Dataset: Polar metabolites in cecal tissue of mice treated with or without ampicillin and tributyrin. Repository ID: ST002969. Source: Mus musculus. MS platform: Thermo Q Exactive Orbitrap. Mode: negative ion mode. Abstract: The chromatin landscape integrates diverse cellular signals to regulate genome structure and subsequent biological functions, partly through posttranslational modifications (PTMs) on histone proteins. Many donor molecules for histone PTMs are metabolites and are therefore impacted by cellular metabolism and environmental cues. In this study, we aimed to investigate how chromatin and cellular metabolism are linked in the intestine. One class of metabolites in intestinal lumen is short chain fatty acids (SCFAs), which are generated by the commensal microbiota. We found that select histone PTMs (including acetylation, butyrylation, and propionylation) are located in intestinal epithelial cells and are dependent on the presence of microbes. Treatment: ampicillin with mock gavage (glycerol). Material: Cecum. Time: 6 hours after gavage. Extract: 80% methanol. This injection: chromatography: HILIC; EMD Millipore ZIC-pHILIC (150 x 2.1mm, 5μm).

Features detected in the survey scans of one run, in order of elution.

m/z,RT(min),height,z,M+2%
521.130,5.87,8.8e4,-,-
503.196,5.87,7.5e4,1,-
565.251,5.87,7.4e4,-,-
79.957,5.89,9.1e4,-,-
61.007,5.89,7.7e4,-,-
572.219,5.90,1.4e5,1,-
570.310,5.90,1.3e5,1,-
529.267,5.90,6.8e4,-,-
580.325,5.90,6.7e4,-,-
725.373,5.90,6.5e4,-,-
705.321,5.90,4.8e4,1,-
273.128,5.93,6.6e4,-,-
309.643,5.93,5.6e4,-,-
122.000,5.93,4.7e4,-,-
441.177,5.93,4.7e4,-,-
112.017,5.96,4.1e5,-,-
72.995,5.96,2.7e5,-,-
111.058,5.96,1.0e5,-,-
637.178,5.96,7.7e4,1,-
465.198,5.96,5.0e4,1,-
204.981,5.99,9.4e4,-,-
114.056,5.99,7.5e4,-,-
100.041,5.99,4.8e4,-,-
553.307,5.99,3.3e5,1,5
600.049,5.99,9.6e4,1,85
679.306,5.99,9.0e4,1,-
204.034,6.02,4.3e5,1,-
216.070,6.02,3.6e5,-,-
116.929,6.02,2.5e5,-,-
131.036,6.02,1.4e5,-,-
126.002,6.02,1.4e5,-,-
122.036,6.02,1.0e5,-,-
110.982,6.02,9.8e4,-,-
151.013,6.02,6.4e4,-,-
793.439,6.02,3.6e5,1,-
625.360,6.02,1.2e5,1,11
578.328,6.02,5.2e4,-,-
540.295,6.02,5.1e4,1,-
72.996,6.05,1.7e5,-,-
315.189,6.05,6.0e4,-,-
168.999,6.05,5.4e4,-,-
83.991,6.05,4.9e4,-,-
111.059,6.05,4.7e4,-,-
131.021,6.05,4.6e4,-,-
445.114,6.05,7.6e4,1,-
615.317,6.05,4.8e4,1,-
91.030,6.08,4.5e5,-,-
364.997,6.08,3.1e5,1,-
269.046,6.08,3.1e5,1,-
136.052,6.08,1.9e5,-,-
131.037,6.08,1.8e5,-,-
107.025,6.08,1.8e5,-,-
128.018,6.08,1.7e5,-,-
159.068,6.08,1.7e5,-,-
124.052,6.08,1.6e5,-,-
96.057,6.08,1.2e5,-,-
142.026,6.08,1.2e5,-,-
69.009,6.08,1.1e5,-,-
220.077,6.08,1.1e5,-,-
173.083,6.08,1.1e5,-,-
208.986,6.08,1.0e5,-,-
107.038,6.08,1.0e5,-,-
198.078,6.08,9.8e4,-,-
144.057,6.08,9.6e4,-,-
74.025,6.08,8.7e4,-,-
98.036,6.08,8.4e4,-,-
146.072,6.08,8.4e4,-,-
67.030,6.08,6.3e4,-,-
177.078,6.08,6.0e4,-,-
123.020,6.08,5.8e4,-,-
187.062,6.08,5.7e4,-,-
108.040,6.08,5.6e4,-,-
135.031,6.08,5.6e4,-,-
97.005,6.08,5.5e4,-,-
150.031,6.08,5.3e4,-,-
84.020,6.08,5.2e4,-,-
190.073,6.08,5.0e4,-,-
140.047,6.08,4.8e4,-,-
94.041,6.08,4.8e4,-,-
160.063,6.08,4.7e4,-,-
160.052,6.08,4.6e4,-,-
213.089,6.08,4.5e4,-,-
117.056,6.11,3.5e5,-,-
236.005,6.11,5.3e4,-,-
129.006,6.11,4.9e4,-,-
581.336,6.11,1.9e5,1,7
166.054,6.14,3.2e5,-,-
61.008,6.14,1.3e5,-,-
701.173,6.14,8.7e4,-,-
158.082,6.17,1.2e5,-,-
215.050,6.17,1.1e5,-,-
229.039,6.17,7.2e4,-,-
227.067,6.20,3.7e5,1,-
297.127,6.20,2.5e5,2,-
273.073,6.20,1.8e5,-,-
192.067,6.20,7.2e4,-,-
595.262,6.21,1.5e5,1,8
111.009,6.23,4.2e5,-,-
333.029,6.23,3.3e5,1,-
220.065,6.26,1.9e5,1,-
